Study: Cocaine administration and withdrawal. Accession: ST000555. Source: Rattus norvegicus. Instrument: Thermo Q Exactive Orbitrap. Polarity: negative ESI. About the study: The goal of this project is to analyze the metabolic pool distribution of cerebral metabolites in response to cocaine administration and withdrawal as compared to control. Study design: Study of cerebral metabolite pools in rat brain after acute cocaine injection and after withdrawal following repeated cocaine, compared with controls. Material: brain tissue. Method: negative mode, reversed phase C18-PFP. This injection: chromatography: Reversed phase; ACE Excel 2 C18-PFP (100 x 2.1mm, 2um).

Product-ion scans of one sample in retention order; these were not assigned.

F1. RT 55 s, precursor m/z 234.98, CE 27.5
strong (>30%): 123.92 106.86 171.10
medium (5-30%): 235.08 126.97 190.04 152.93 80.93 190.88 220.01

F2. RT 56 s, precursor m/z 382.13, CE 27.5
strong (>30%): 205.98 250.01
medium (5-30%): 266.06 133.95 207.06 364.01 114.93
weak (<5%): 232.03 251.02

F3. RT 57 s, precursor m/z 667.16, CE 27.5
strong (>30%): 504.02 340.93 503.15 605.78 341.92
medium (5-30%): 588.06 546.19 425.83 505.01 324.08

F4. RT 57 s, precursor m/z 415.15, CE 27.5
strong (>30%): 178.89 253.06
medium (5-30%): 161.00 143.01 221.04 235.02 130.95 263.11
weak (<5%): 149.06 323.10

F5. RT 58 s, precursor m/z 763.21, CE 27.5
strong (>30%): 545.22 340.91 503.00 745.22
medium (5-30%): 323.05 586.86 383.18 425.06 546.29 601.24

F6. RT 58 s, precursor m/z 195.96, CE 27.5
strong (>30%): 178.91 151.97 134.93
medium (5-30%): 134.13 78.92
weak (<5%): 177.03 72.03 129.00 109.07

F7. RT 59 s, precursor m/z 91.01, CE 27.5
strong (>30%): 90.92
medium (5-30%): 70.98 59.03
weak (<5%): 88.98

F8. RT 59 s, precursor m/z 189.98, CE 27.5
strong (>30%): 145.94
medium (5-30%): 88.85

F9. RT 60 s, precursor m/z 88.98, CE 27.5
strong (>30%): 88.92
weak (<5%): 70.97

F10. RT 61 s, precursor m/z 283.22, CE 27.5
strong (>30%): 150.93
medium (5-30%): 151.96

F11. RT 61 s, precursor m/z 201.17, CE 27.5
strong (>30%): 156.03

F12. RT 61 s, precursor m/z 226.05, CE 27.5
strong (>30%): 207.97 145.95
medium (5-30%): 181.91 154.02 164.94 163.69 110.10 89.07 209.06
weak (<5%): 128.02

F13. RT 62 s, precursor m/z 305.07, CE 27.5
strong (>30%): 110.92

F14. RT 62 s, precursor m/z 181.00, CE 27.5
strong (>30%): 180.97 138.06
weak (<5%): 136.84 122.01 139.00

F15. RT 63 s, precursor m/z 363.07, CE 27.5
strong (>30%): 180.95

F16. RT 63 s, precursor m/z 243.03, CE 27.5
strong (>30%): 152.99
medium (5-30%): 183.01

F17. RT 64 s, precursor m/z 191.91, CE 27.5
strong (>30%): 147.97

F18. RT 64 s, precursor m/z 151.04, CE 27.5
strong (>30%): 150.95 100.00 50.13
weak (<5%): 107.86

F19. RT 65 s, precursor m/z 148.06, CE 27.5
strong (>30%): 147.99
weak (<5%): 120.05 119.09 99.93 129.95 129.02 103.94

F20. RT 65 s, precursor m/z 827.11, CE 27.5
strong (>30%): 323.09 665.02 587.14 749.14
medium (5-30%): 503.03 707.33 545.26 766.99 605.02
weak (<5%): 604.42

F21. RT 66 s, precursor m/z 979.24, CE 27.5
strong (>30%): 827.05
medium (5-30%): 664.90 323.13 766.99 749.13 502.81
weak (<5%): 707.25 586.97 829.07 828.06

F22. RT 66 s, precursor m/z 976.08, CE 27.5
strong (>30%): 827.03
medium (5-30%): 664.89 766.99 323.20 587.06 502.84
weak (<5%): 707.14

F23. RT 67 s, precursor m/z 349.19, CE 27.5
strong (>30%): 259.15 186.99
weak (<5%): 331.21 313.17 145.08 229.03 289.19

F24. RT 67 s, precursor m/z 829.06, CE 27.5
strong (>30%): 665.07 503.02
medium (5-30%): 666.06 605.02 340.96 767.07 587.00 545.18 749.10 323.04

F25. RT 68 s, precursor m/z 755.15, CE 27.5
strong (>30%): 408.02
medium (5-30%): 273.06 425.99 409.10
weak (<5%): 488.00 620.10

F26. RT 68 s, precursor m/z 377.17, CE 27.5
strong (>30%): 346.03
medium (5-30%): 347.02 133.97
weak (<5%): 211.00

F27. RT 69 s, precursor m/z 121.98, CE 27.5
strong (>30%): 121.92
medium (5-30%): 78.05

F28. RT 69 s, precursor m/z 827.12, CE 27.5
strong (>30%): 665.08 503.10 749.08
medium (5-30%): 767.01 587.10 707.32 341.01 442.94 383.21 485.16

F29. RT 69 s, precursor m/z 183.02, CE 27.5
strong (>30%): 165.01

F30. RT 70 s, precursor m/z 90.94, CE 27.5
strong (>30%): 91.03
medium (5-30%): 70.97 58.98
weak (<5%): 88.93

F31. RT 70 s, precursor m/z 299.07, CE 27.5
strong (>30%): 166.90

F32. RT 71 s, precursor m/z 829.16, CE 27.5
strong (>30%): 666.08 665.10 502.92 323.05 504.07
medium (5-30%): 587.05 749.03 750.07 588.11 324.13

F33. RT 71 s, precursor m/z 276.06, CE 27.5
strong (>30%): 185.87 160.94 100.86
medium (5-30%): 114.05 258.16 216.16 145.16
weak (<5%): 156.04 142.88 246.03

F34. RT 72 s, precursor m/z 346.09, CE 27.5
strong (>30%): 210.99
weak (<5%): 212.06

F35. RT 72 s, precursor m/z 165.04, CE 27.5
strong (>30%): 164.94 137.00
medium (5-30%): 148.93 121.03 137.95

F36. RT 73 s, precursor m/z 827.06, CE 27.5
strong (>30%): 665.05 503.06 749.02
medium (5-30%): 766.97 707.25 587.11 341.01 443.07 604.99 485.22

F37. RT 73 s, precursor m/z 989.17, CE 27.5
strong (>30%): 827.13 665.03
medium (5-30%): 323.12 707.35 749.26 587.12 767.17 503.05 869.25 911.26

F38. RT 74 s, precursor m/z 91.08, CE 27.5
strong (>30%): 90.92
medium (5-30%): 70.98 58.90
weak (<5%): 88.93

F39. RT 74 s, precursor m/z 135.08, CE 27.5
strong (>30%): 134.93
weak (<5%): 91.87 91.08

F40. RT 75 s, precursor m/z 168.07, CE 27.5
strong (>30%): 123.99 147.96
weak (<5%): 117.94

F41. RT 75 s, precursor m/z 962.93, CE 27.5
strong (>30%): 827.16 826.52
medium (5-30%): 843.05 767.02 749.00 664.98 778.28 665.60 793.04 808.49

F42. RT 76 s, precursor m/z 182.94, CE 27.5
strong (>30%): 164.98
weak (<5%): 138.99

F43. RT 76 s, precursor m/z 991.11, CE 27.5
strong (>30%): 828.14 485.15 666.03 486.13 912.13 827.16 664.99
medium (5-30%): 750.08 930.18 606.00

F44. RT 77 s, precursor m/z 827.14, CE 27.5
strong (>30%): 665.02 749.11 485.19 503.05 809.14
medium (5-30%): 545.22 383.19 587.14 604.94 707.37

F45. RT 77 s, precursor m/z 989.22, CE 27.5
strong (>30%): 827.00 485.11 664.99
medium (5-30%): 910.99 749.11 605.03 767.03 869.23 928.99 707.29

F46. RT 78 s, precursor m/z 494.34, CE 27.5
strong (>30%): 463.99 160.96 434.21 485.10 455.11 413.24
medium (5-30%): 476.25 250.85 386.29 368.36

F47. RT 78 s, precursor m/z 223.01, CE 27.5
strong (>30%): 205.96 205.20

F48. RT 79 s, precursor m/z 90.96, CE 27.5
strong (>30%): 90.97
medium (5-30%): 70.96 58.91 88.96

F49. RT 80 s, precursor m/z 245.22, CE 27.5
strong (>30%): 203.01
medium (5-30%): 185.01 227.93 203.96
weak (<5%): 226.77 201.06

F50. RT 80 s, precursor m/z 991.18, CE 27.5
strong (>30%): 828.05 666.06 665.07 912.22 827.23 750.08
medium (5-30%): 930.03 768.00 503.07 606.11

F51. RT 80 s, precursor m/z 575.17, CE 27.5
strong (>30%): 536.08 515.23 494.21
medium (5-30%): 545.14 485.27 537.81 512.21 221.08 434.37 531.21

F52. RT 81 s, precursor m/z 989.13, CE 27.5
strong (>30%): 665.12 827.03 911.27
medium (5-30%): 503.03 604.89 749.23 707.24 971.30 545.24 929.16

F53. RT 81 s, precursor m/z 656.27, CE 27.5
strong (>30%): 617.18 626.05 596.21 575.24
medium (5-30%): 545.19 638.47 584.02
weak (<5%): 617.85 596.83 525.51

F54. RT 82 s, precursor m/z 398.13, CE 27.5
strong (>30%): 218.05
medium (5-30%): 218.99
weak (<5%): 175.00

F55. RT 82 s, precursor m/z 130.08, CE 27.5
strong (>30%): 130.02

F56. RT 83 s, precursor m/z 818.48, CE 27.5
strong (>30%): 737.10 779.18 758.23 788.13
medium (5-30%): 656.07 677.19 698.29 707.18 737.96 617.30

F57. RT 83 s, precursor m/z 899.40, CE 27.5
strong (>30%): 818.16 860.17 839.29 869.23 737.16
medium (5-30%): 779.28 758.43 788.10 818.79 698.19

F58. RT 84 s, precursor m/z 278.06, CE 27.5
strong (>30%): 188.02 230.08
medium (5-30%): 116.11 260.01 218.03 161.02 101.00 158.03
weak (<5%): 200.13

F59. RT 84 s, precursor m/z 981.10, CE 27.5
strong (>30%): 899.85 941.61 920.73 818.89 818.25 860.66 950.71
medium (5-30%): 899.22 839.66 869.55

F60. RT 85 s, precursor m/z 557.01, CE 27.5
strong (>30%): 278.11
medium (5-30%): 187.96 230.03
